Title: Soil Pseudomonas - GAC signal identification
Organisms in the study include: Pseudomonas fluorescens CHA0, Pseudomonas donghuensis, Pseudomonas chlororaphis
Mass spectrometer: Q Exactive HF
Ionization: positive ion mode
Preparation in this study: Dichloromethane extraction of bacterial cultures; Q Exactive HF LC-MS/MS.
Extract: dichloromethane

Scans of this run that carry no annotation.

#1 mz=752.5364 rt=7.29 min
74.0969 : 999 / 57.0706 : 187 / 303.3407 : 129 / 303.3060 : 74 / 595.3926 : 71 / 511.2539 : 63 / 65.9703 : 56 / 59.9368 : 51 / 137.0953 : 51 / 68.8950 : 45

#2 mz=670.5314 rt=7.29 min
74.0970 : 999 / 541.3792 : 665 / 485.3170 : 381 / 597.4426 : 222 / 57.0705 : 202 / 429.2532 : 189 / 373.1931 : 50 / 225.0757 : 39 / 97.9092 : 37 / 196.1686 : 37 / 92.8769 : 31 / 50.9277 : 31

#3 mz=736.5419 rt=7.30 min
74.0969 : 999 / 57.0705 : 160 / 495.2663 : 144 / 551.3281 : 122 / 607.3915 : 85 / 439.2014 : 63 / 383.1393 : 52 / 223.8048 : 19 / 327.0779 : 19 / 663.4435 : 18 / 142.1220 : 14 / 289.0978 : 13 / 92.1218 : 10 / 551.2520 : 10

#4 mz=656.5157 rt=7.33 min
74.0969 : 999 / 471.3010 : 746 / 527.3632 : 444 / 415.2379 : 320 / 583.4273 : 172 / 57.0706 : 162 / 359.1751 : 126 / 303.3110 : 54 / 303.3452 : 49 / 428.1136 : 39 / 243.2467 : 38 / 341.9091 : 34

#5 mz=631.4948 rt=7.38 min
293.1271 : 999 / 474.3120 : 901 / 418.2500 : 479 / 530.3745 : 394 / 362.1873 : 322 / 586.4366 : 169 / 306.1242 : 148 / 57.0705 : 85 / 237.0642 : 50 / 250.0612 : 37 / 224.2724 : 36 / 474.2337 : 36 / 418.1904 : 36 / 282.1619 : 35 / 226.0994 : 27 / 474.3925 : 27 / 390.4285 : 24 / 51.9550 : 23 / 573.5344 : 22 / 197.8542 : 22 / 359.9779 : 21 / 62.9325 : 18 / 73.9316 : 17 / 474.3781 : 12

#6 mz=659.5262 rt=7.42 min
474.3123 : 999 / 74.0969 : 554 / 530.3748 : 497 / 418.2498 : 440 / 362.1873 : 267 / 586.4366 : 230 / 57.0705 : 122 / 306.1248 : 120 / 282.1637 : 31 / 226.0996 : 22 / 250.0635 : 21 / 58.9289 : 21 / 324.2083 : 14 / 303.3273 : 11

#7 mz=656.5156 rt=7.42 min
471.3013 : 999 / 74.0969 : 996 / 527.3641 : 479 / 415.2388 : 405 / 359.1766 : 197 / 57.0705 : 182 / 583.4269 : 180 / 69.0705 : 37 / 321.1955 : 29 / 289.0991 : 28 / 345.1607 : 28 / 339.2084 : 24 / 471.2444 : 18 / 265.1347 : 17 / 401.2245 : 16 / 283.1456 : 16 / 303.1142 : 12 / 359.2279 : 12

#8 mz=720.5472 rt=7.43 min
535.3330 : 999 / 74.0969 : 449 / 591.3947 : 438 / 479.2694 : 427 / 647.4571 : 254 / 423.2067 : 172 / 57.0705 : 117 / 403.2380 : 35 / 225.0670 : 31 / 591.2967 : 29 / 367.1449 : 23 / 374.0967 : 22 / 329.1739 : 21 / 373.7074 : 20 / 502.7377 : 19 / 304.9951 : 19 / 126.8568 : 18

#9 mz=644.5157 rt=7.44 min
74.0969 : 999 / 459.3016 : 635 / 403.2382 : 395 / 515.3645 : 221 / 347.1767 : 218 / 57.0705 : 182 / 571.4243 : 82 / 303.3119 : 49 / 459.2320 : 42 / 303.3460 : 39 / 372.4185 : 37 / 298.0708 : 29 / 560.3761 : 28 / 58.9832 : 27 / 526.2972 : 27

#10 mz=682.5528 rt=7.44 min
74.0969 : 999 / 57.0705 : 140 / 215.0825 : 105 / 159.0203 : 98 / 225.0638 : 37 / 111.0777 : 28 / 442.1823 : 27 / 647.8359 : 25 / 271.1448 : 24 / 66.0227 : 23 / 553.3926 : 22 / 99.9780 : 22

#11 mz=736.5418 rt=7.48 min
74.0969 : 999 / 57.0705 : 151 / 495.2644 : 100 / 439.2009 : 76 / 551.3276 : 73 / 607.3935 : 64 / 383.1384 : 42 / 222.8362 : 25 / 327.0796 : 22 / 663.4449 : 15 / 406.2397 : 11 / 83.9021 : 11 / 66.0286 : 10

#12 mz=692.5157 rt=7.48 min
535.3331 : 999 / 479.2739 : 398 / 591.3973 : 370 / 423.2065 : 218 / 647.4570 : 178 / 225.0626 : 99 / 367.1423 : 86 / 216.9230 : 76 / 74.0968 : 71 / 90.9768 : 64 / 647.9369 : 63 / 403.2334 : 61 / 75.8816 : 52

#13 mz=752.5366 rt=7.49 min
74.0969 : 999 / 57.0705 : 136 / 511.2599 : 103 / 711.3784 : 78 / 455.1970 : 69 / 567.3217 : 67 / 623.3837 : 50 / 399.1357 : 30 / 343.0709 : 28 / 149.0955 : 21 / 695.3407 : 20 / 543.5916 : 11 / 363.1725 : 11 / 307.1065 : 10

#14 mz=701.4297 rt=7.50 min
701.4312 : 999 / 645.3649 : 159 / 74.0968 : 51 / 62.9400 : 37

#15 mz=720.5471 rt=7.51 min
535.3329 : 999 / 74.0969 : 510 / 591.3942 : 448 / 479.2705 : 379 / 647.4576 : 286 / 423.2079 : 179 / 57.0706 : 111 / 403.2387 : 39 / 303.3258 : 30 / 347.1762 : 27 / 367.1451 : 19 / 454.4051 : 14 / 591.5035 : 13 / 71.9381 : 13 / 438.4281 : 12 / 133.8284 : 11 / 52.0527 : 10 / 50.9340 : 10 / 173.8202 : 10

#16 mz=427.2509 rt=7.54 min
229.0013 : 999 / 214.9858 : 559 / 427.2508 : 536 / 213.0064 : 390 / 247.0099 : 326 / 232.9953 : 287 / 197.0114 : 218 / 265.0731 : 202 / 198.9899 : 167 / 303.3339 : 167 / 281.0681 : 162 / 230.9800 : 120 / 297.0644 : 110 / 248.9908 : 91 / 252.1121 : 78 / 53.0036 : 71 / 83.0842 : 69

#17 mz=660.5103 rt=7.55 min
74.0969 : 999 / 363.1711 : 216 / 307.1089 : 155 / 57.0705 : 147 / 251.0462 : 122 / 419.2335 : 77 / 475.2991 : 17

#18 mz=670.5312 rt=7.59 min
74.0969 : 999 / 541.3796 : 545 / 485.3173 : 449 / 429.2554 : 283 / 597.4411 : 224 / 57.0705 : 157 / 373.1902 : 91 / 581.4394 : 27 / 489.1395 : 25 / 466.0456 : 23 / 452.7687 : 23

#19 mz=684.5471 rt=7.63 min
74.0969 : 999 / 555.3945 : 512 / 499.3333 : 366 / 443.2722 : 202 / 57.0705 : 187 / 611.4620 : 149 / 387.2016 : 54 / 224.9390 : 48 / 555.3030 : 41 / 110.1451 : 31 / 149.8260 : 30

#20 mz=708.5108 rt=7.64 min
74.0969 : 999 / 57.0706 : 163 / 523.2956 : 132 / 495.2648 : 121 / 551.3269 : 80 / 224.2560 : 61 / 439.2000 : 60 / 383.1380 : 56 / 327.0765 : 54 / 579.3594 : 54 / 164.0470 : 42 / 607.3844 : 41 / 640.9722 : 41 / 207.8987 : 39 / 264.0180 : 38 / 376.8716 : 37 / 705.8439 : 36

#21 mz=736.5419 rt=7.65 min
74.0969 : 999 / 495.2650 : 508 / 551.3274 : 233 / 439.2021 : 218 / 57.0705 : 143 / 607.3903 : 136 / 383.1391 : 90 / 327.0787 : 22 / 363.1725 : 20 / 55.0281 : 18 / 303.3326 : 16 / 345.1593 : 15 / 307.1086 : 14 / 663.4486 : 12 / 660.9429 : 11

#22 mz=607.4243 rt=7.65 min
495.2649 : 999 / 607.4232 : 810 / 439.2025 : 453 / 383.1394 : 271 / 551.3259 : 239 / 57.0704 : 125 / 363.1702 : 110 / 307.1086 : 75 / 225.0573 : 56 / 289.0987 : 45 / 327.0763 : 43 / 495.1814 : 37 / 438.3923 : 35 / 276.0849 : 33

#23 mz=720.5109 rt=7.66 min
74.0969 : 999 / 535.3361 : 181 / 57.0705 : 179 / 479.2777 : 157 / 423.2124 : 95 / 591.3941 : 93 / 647.4357 : 54 / 225.0602 : 24 / 107.9252 : 23 / 265.0227 : 19 / 140.1395 : 18

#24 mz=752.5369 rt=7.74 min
74.0969 : 999 / 567.3221 : 321 / 623.3853 : 231 / 57.0705 : 196 / 511.2615 : 173 / 455.1935 : 138 / 361.1548 : 108 / 679.4493 : 100 / 471.3880 : 94 / 417.2149 : 83 / 303.3342 : 78 / 259.2914 : 57 / 237.0918 : 54 / 399.1359 : 52 / 296.0815 : 50 / 133.9333 : 48

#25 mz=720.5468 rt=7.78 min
535.3326 : 999 / 74.0969 : 958 / 591.3951 : 377 / 479.2701 : 339 / 57.0705 : 159 / 423.2077 : 155 / 647.4574 : 107 / 385.2280 : 84 / 329.1658 : 34 / 367.1450 : 24 / 235.1239 : 13

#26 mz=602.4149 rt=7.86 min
490.2893 : 999 / 340.1851 : 541 / 434.2281 : 222 / 57.0706 : 173 / 298.1385 : 171 / 284.1227 : 142 / 282.1602 : 133 / 226.0978 : 104 / 378.1635 : 95 / 396.2456 : 70 / 170.0361 : 69 / 128.1428 : 47 / 305.0730 : 44 / 303.3398 : 44 / 163.1118 : 43 / 184.0518 : 43 / 242.0763 : 42 / 322.1016 : 40 / 228.0604 : 37 / 495.9348 : 34 / 165.0727 : 33 / 154.9720 : 33 / 571.8600 : 32 / 528.7321 : 31 / 74.0968 : 30 / 85.0525 : 26

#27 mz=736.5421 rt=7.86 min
74.0969 : 999 / 57.0705 : 139 / 495.2632 : 104 / 551.3269 : 85 / 439.1990 : 81 / 383.1393 : 42 / 607.3852 : 38

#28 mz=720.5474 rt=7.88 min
74.0969 : 999 / 535.3337 : 924 / 591.3936 : 362 / 479.2695 : 273 / 423.2086 : 158 / 647.4611 : 139 / 57.0705 : 133 / 385.2277 : 87 / 133.8274 : 31 / 589.4927 : 28

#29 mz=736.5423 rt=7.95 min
74.0969 : 999 / 57.0705 : 143 / 495.2651 : 101 / 439.2028 : 68 / 551.3278 : 55 / 383.1402 : 47 / 607.3891 : 34 / 327.0773 : 24

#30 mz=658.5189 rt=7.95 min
57.0705 : 999 / 389.2108 : 476 / 333.1473 : 374 / 445.2724 : 319 / 277.0870 : 202 / 239.1058 : 165 / 149.0956 : 161 / 295.1676 : 125 / 183.0445 : 92 / 303.3346 : 81 / 501.3306 : 76 / 95.9821 : 39 / 50.0520 : 36

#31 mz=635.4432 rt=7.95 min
430.2836 : 999 / 579.3807 : 936 / 90.9771 : 418 / 226.9514 : 323 / 158.9641 : 255 / 228.1487 : 220 / 635.4404 : 212 / 415.2590 : 115 / 303.3272 : 88 / 579.2875 : 70 / 620.4163 : 48 / 291.1400 : 44

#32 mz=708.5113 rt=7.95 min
495.2654 : 999 / 439.2031 : 581 / 551.3274 : 499 / 383.1402 : 407 / 607.3889 : 293 / 327.0770 : 195 / 57.0705 : 190 / 663.4514 : 45 / 55.0283 : 39 / 74.0968 : 37 / 551.2360 : 34 / 225.0497 : 32 / 336.9229 : 20 / 376.8339 : 20 / 55.0308 : 18 / 258.8132 : 18

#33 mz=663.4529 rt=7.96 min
495.2654 : 999 / 439.2025 : 589 / 383.1402 : 449 / 551.3276 : 373 / 327.0777 : 366 / 57.0705 : 232 / 607.3915 : 88 / 55.0280 : 36 / 251.0460 : 32 / 663.4554 : 29 / 495.1812 : 25 / 147.1164 : 18 / 383.0840 : 18 / 327.0344 : 17 / 74.0966 : 15 / 224.7744 : 14 / 495.3350 : 13 / 225.0435 : 12 / 540.2936 : 11 / 222.1072 : 11 / 146.0929 : 11

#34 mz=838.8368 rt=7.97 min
226.9514 : 999 / 158.9639 : 440 / 90.9771 : 419 / 362.9260 : 171 / 430.9120 : 62 / 303.3243 : 51 / 280.2057 : 38 / 291.2061 : 37 / 294.9361 : 35 / 504.1101 : 31 / 610.6453 : 30 / 67.8867 : 30

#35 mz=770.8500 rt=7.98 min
226.9512 : 999 / 158.9640 : 540 / 90.9771 : 525 / 362.9260 : 120 / 226.9253 : 41 / 294.9373 : 34 / 430.9144 : 25 / 448.5111 : 23 / 107.0978 : 22 / 467.7302 : 19 / 111.1472 : 16 / 130.0000 : 16

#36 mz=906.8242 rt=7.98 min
226.9512 : 999 / 158.9640 : 431 / 90.9771 : 422 / 362.9256 : 234 / 430.9122 : 69 / 294.9358 : 46 / 303.3176 : 44 / 362.8835 : 27 / 285.8678 : 22 / 879.3607 : 21 / 93.1258 : 20 / 436.0079 : 20

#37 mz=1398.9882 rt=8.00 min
495.2652 : 999 / 607.3902 : 560 / 551.3275 : 522 / 439.2023 : 507 / 663.4521 : 404 / 383.1399 : 250 / 327.0783 : 96 / 226.9502 : 44 / 303.3410 : 42 / 495.3489 : 32 / 495.1811 : 27 / 736.5410 : 25 / 495.3280 : 20 / 158.9633 : 14 / 260.7219 : 14 / 367.0162 : 13 / 106.9167 : 13

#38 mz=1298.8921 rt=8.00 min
686.4379 : 999 / 685.4344 : 977 / 579.3798 : 316 / 430.2836 : 259 / 580.3840 : 218 / 431.2873 : 140 / 635.4423 : 129 / 636.4462 : 121 / 226.9509 : 111 / 90.9770 : 53 / 158.9638 : 52 / 228.1483 : 42 / 362.9259 : 22 / 685.2958 : 19 / 620.4135 : 19 / 243.1355 : 17 / 415.2605 : 15 / 621.4134 : 15 / 225.0564 : 12 / 606.4052 : 10

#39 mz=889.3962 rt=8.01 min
90.9770 : 999 / 158.9639 : 463 / 226.9510 : 140 / 685.4292 : 55 / 225.0567 : 19 / 570.4854 : 11

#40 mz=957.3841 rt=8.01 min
90.9770 : 999 / 158.9640 : 643 / 226.9514 : 520 / 685.4359 : 270 / 303.3230 : 69 / 226.9752 : 42 / 660.4306 : 25 / 405.2398 : 25 / 94.9350 : 23 / 66.9432 : 23 / 319.2343 : 22 / 779.9260 : 22 / 590.5809 : 21 / 227.8730 : 21 / 103.9921 : 17
